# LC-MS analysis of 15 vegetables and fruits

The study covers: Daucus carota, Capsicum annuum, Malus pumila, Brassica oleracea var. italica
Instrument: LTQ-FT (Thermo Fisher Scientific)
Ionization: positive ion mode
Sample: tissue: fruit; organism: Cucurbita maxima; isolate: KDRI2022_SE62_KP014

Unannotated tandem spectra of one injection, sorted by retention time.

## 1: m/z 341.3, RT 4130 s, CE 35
# major (> 50 %)
325.2
# minor (≤ 10 %)
307.3

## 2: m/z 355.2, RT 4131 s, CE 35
# major (> 50 %)
337.2
# moderate (10–50 %)
313.7
# minor (≤ 10 %)
225.3; 332.1; 261.2; 331.3; 319.2; 327.2

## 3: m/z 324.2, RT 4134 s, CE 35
# major (> 50 %)
268.1
# minor (≤ 10 %)
212.0

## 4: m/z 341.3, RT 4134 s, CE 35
# major (> 50 %)
325.2
# minor (≤ 10 %)
307.3

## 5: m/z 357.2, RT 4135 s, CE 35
# major (> 50 %)
339.3
# minor (≤ 10 %)
245.3; 263.2; 321.3; 315.8; 209.0

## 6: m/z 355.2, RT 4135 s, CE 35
# major (> 50 %)
337.3
# moderate (10–50 %)
313.8
# minor (≤ 10 %)
331.4; 346.7; 319.2; 295.2; 243.2; 267.0; 312.5; 327.2; 332.3; 225.2; 296.3; 265.2

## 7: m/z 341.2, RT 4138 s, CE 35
# major (> 50 %)
325.2
# minor (≤ 10 %)
307.2; 247.3

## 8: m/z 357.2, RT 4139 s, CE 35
# major (> 50 %)
339.3
# minor (≤ 10 %)
321.1; 227.1; 245.1; 209.0; 263.3

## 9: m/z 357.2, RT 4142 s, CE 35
# major (> 50 %)
339.2
# minor (≤ 10 %)
321.3; 245.2; 315.9; 263.1; 227.1; 269.2; 283.2; 193.3

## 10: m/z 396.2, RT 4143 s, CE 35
# major (> 50 %)
298.2
# moderate (10–50 %)
378.1; 379.3
# minor (≤ 10 %)
280.3; 262.4; 281.4; 361.3

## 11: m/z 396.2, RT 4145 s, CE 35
# major (> 50 %)
298.3
# moderate (10–50 %)
378.3
# minor (≤ 10 %)
379.3; 280.3; 276.2; 377.7; 262.3

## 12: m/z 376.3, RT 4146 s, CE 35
# major (> 50 %)
341.2; 358.3; 359.2
# moderate (10–50 %)
327.2; 334.9; 193.1; 227.3; 140.1; 275.2; 240.8; 185.2; 272.3; 318.8; 134.9; 332.3
# minor (≤ 10 %)
236.9; 202.2; 138.8; 202.9; 330.0; 147.2; 291.4; 191.1; 316.5; 213.2; 331.1; 179.0; 305.4; 199.2; 169.0; 212.5; 205.0; 345.0; 293.1; 273.0; 170.9

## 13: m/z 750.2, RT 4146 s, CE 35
# major (> 50 %)
445.6; 677.6
# moderate (10–50 %)
719.0; 443.3; 560.4; 293.5; 618.4; 382.1; 420.4; 523.5; 563.5; 740.7; 610.4; 519.4; 562.8; 378.2; 731.9; 704.4; 520.3; 469.9; 721.6; 725.7; 271.2
# minor (≤ 10 %)
714.3

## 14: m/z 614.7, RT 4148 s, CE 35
# major (> 50 %)
597.0; 595.9; 472.3; 304.4
# moderate (10–50 %)
388.6; 427.2; 598.4; 552.3; 367.1; 568.8; 572.9; 371.2; 399.4; 477.4; 368.0; 485.6; 536.2; 505.0; 239.1; 507.2; 581.3; 283.1; 401.5; 370.3; 277.8; 307.2; 291.1; 223.9; 525.1; 355.1; 597.8; 489.6; 605.2; 508.2; 482.5; 552.9

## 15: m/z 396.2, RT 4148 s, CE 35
# major (> 50 %)
298.2
# moderate (10–50 %)
379.3; 378.1; 280.3
# minor (≤ 10 %)
365.8; 251.1; 233.2; 245.2

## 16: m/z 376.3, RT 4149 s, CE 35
# major (> 50 %)
359.2; 313.1; 341.3; 358.3
# moderate (10–50 %)
327.1; 334.8; 340.2; 345.0; 308.4; 225.1; 178.7; 159.1
# minor (≤ 10 %)
300.0; 292.0; 174.9; 223.1; 367.6; 174.2; 303.1; 281.4; 305.5; 219.9; 349.2; 314.3; 191.0; 309.3; 168.8; 296.3; 269.0; 323.3; 150.1; 254.0; 194.9; 181.1; 122.0; 265.1

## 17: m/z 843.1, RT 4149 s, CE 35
# major (> 50 %)
612.9; 708.6
# moderate (10–50 %)
680.7; 824.4; 754.7; 752.5; 797.2; 805.2; 361.5; 652.2; 571.7

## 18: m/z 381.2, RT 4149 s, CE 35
# major (> 50 %)
363.3
# minor (≤ 10 %)
321.0; 345.2; 364.4; 362.7; 207.0; 147.1; 275.1; 265.0; 293.3; 223.3; 372.9; 323.1; 308.4; 319.2; 263.3; 196.8; 349.3; 340.0; 267.3; 304.9

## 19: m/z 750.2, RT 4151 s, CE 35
# major (> 50 %)
587.3; 731.1; 708.7; 661.5; 716.9; 561.4
# moderate (10–50 %)
569.7; 588.4; 706.5; 437.4; 576.3; 713.4; 309.2; 416.1; 444.3; 690.5; 732.3; 704.2; 468.4; 741.7; 555.8

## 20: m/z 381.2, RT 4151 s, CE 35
# major (> 50 %)
363.3
# minor (≤ 10 %)
364.3; 209.1; 369.2; 340.0; 323.2; 283.2; 219.1; 290.4

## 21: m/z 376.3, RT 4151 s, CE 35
# major (> 50 %)
341.3; 359.1; 358.0
# moderate (10–50 %)
313.1; 327.0; 334.9; 345.5; 340.5; 259.9; 223.1; 352.6; 122.9; 140.9; 302.0; 188.1; 330.1; 348.2; 318.9; 157.1; 125.1; 277.2
# minor (≤ 10 %)
331.0; 317.0; 181.1; 165.2; 191.0; 185.6; 176.8; 163.2; 274.1; 207.0; 183.2; 137.1; 195.1; 376.3; 287.2

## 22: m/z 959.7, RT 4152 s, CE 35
# major (> 50 %)
923.7; 941.2; 542.1
# moderate (10–50 %)
889.9; 859.3; 825.6

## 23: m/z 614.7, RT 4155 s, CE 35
# major (> 50 %)
597.2; 486.5; 409.2; 596.5; 582.2
# moderate (10–50 %)
523.2; 501.4; 534.4; 580.4; 371.5; 427.6; 554.3; 223.9; 344.6; 434.8; 488.7; 224.7; 335.4; 587.4; 396.3; 585.4; 571.4; 598.2; 614.9; 260.0; 339.0; 609.0; 528.9; 579.3; 515.4; 510.2; 248.4; 453.4; 578.4; 583.2; 569.3

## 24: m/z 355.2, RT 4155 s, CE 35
# major (> 50 %)
337.2
# moderate (10–50 %)
313.8
# minor (≤ 10 %)
331.5; 309.1; 319.1; 253.2; 297.1; 261.2; 243.2; 295.2

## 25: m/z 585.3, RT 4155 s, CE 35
# major (> 50 %)
462.2; 299.2; 297.2
# moderate (10–50 %)
566.9; 463.5; 237.2; 287.2
# minor (≤ 10 %)
464.3; 271.1; 540.5; 568.6; 567.6; 505.1; 539.2; 465.5; 404.9; 507.3; 497.4; 541.6; 549.2; 450.3; 476.3; 285.7; 311.3; 269.0; 449.2; 272.1; 390.5; 356.6; 300.1; 486.9; 413.4; 489.4; 423.2; 268.2; 261.3

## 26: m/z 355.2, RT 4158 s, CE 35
# major (> 50 %)
337.2
# moderate (10–50 %)
313.8
# minor (≤ 10 %)
331.7; 319.2; 243.2; 281.1

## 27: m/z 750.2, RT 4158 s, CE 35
# major (> 50 %)
474.7; 731.2
# moderate (10–50 %)
293.1; 683.7; 732.1; 686.1; 268.3; 549.4; 642.1; 619.1; 341.1; 497.4; 233.4

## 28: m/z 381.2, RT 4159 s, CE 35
# major (> 50 %)
363.2
# minor (≤ 10 %)
281.1; 308.3; 364.1; 345.4; 305.0; 265.2; 195.1; 205.1; 209.1; 291.1; 358.8; 213.0; 307.5; 322.9; 368.5; 239.3; 339.8

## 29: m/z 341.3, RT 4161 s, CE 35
# major (> 50 %)
325.2
# minor (≤ 10 %)
307.3

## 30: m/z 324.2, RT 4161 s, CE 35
# major (> 50 %)
268.1
# minor (≤ 10 %)
212.0; 278.2; 306.2

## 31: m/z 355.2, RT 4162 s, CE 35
# major (> 50 %)
337.1
# moderate (10–50 %)
313.7
# minor (≤ 10 %)
327.1; 319.2; 331.6; 267.1; 309.2; 157.0

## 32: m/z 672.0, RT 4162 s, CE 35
# major (> 50 %)
653.3
# moderate (10–50 %)
654.0; 473.4; 556.1; 549.3; 309.0; 295.2; 427.3; 457.8; 563.2; 359.4; 351.3; 516.0; 456.5; 613.5; 278.7; 553.7; 452.1; 599.5
# minor (≤ 10 %)
367.4; 275.3; 529.4; 329.1; 639.2; 640.7; 523.5; 294.2; 288.1; 497.4

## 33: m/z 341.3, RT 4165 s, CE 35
# major (> 50 %)
325.2
# minor (≤ 10 %)
307.3

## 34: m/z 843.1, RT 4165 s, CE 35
# major (> 50 %)
523.1; 267.1; 714.6; 829.3; 662.6; 788.0; 810.5; 681.7; 760.9
# moderate (10–50 %)
467.3; 672.9; 748.4; 617.4; 253.1; 333.0; 824.5; 539.6; 495.7

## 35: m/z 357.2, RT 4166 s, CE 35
# major (> 50 %)
339.2
# moderate (10–50 %)
321.3
# minor (≤ 10 %)
315.9; 245.2; 215.1; 243.1; 161.1; 263.3

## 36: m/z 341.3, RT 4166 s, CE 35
# major (> 50 %)
324.2
# minor (≤ 10 %)
248.3; 121.0; 188.1; 300.5; 247.2; 107.0; 149.1; 293.3; 306.1; 296.2; 218.1

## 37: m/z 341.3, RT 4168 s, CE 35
# major (> 50 %)
325.2
# minor (≤ 10 %)
307.2

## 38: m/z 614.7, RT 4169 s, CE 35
# major (> 50 %)
596.1
# moderate (10–50 %)
443.1; 605.9; 564.8; 367.1; 466.4; 595.2; 221.1; 537.0; 288.2; 264.8; 356.0; 546.6; 542.8; 453.1; 513.4; 283.0; 491.1; 533.2; 440.4; 353.9; 432.3; 352.6; 321.0; 578.8; 598.8; 399.4
# minor (≤ 10 %)
572.7; 426.2; 495.2; 551.1; 345.0; 472.2; 428.3; 441.1; 387.4

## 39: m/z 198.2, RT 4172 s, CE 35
# major (> 50 %)
82.9; 96.9; 107.0; 121.0
# moderate (10–50 %)
80.9; 68.8; 95.0; 113.9; 127.9; 110.9; 92.9; 100.0; 180.0; 125.0; 66.8; 78.9; 85.9; 72.0; 163.0; 135.0; 71.0; 110.1; 156.1
# minor (≤ 10 %)
96.0; 139.1; 108.9; 84.9; 99.3; 198.1; 181.2; 156.9; 124.0; 137.0; 104.9; 142.1; 152.0

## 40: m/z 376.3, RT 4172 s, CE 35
# major (> 50 %)
359.2; 358.0
# moderate (10–50 %)
341.3; 123.0; 327.5; 326.9; 340.7; 334.7; 367.3; 169.0; 313.2; 331.3
# minor (≤ 10 %)
354.8; 277.5; 302.2; 112.9; 276.3; 249.0; 197.1; 323.1; 285.5; 335.4; 295.1; 138.8; 376.0; 344.8; 264.2; 244.2; 332.3; 318.0; 261.3; 107.2; 134.2; 272.8; 180.9; 184.9
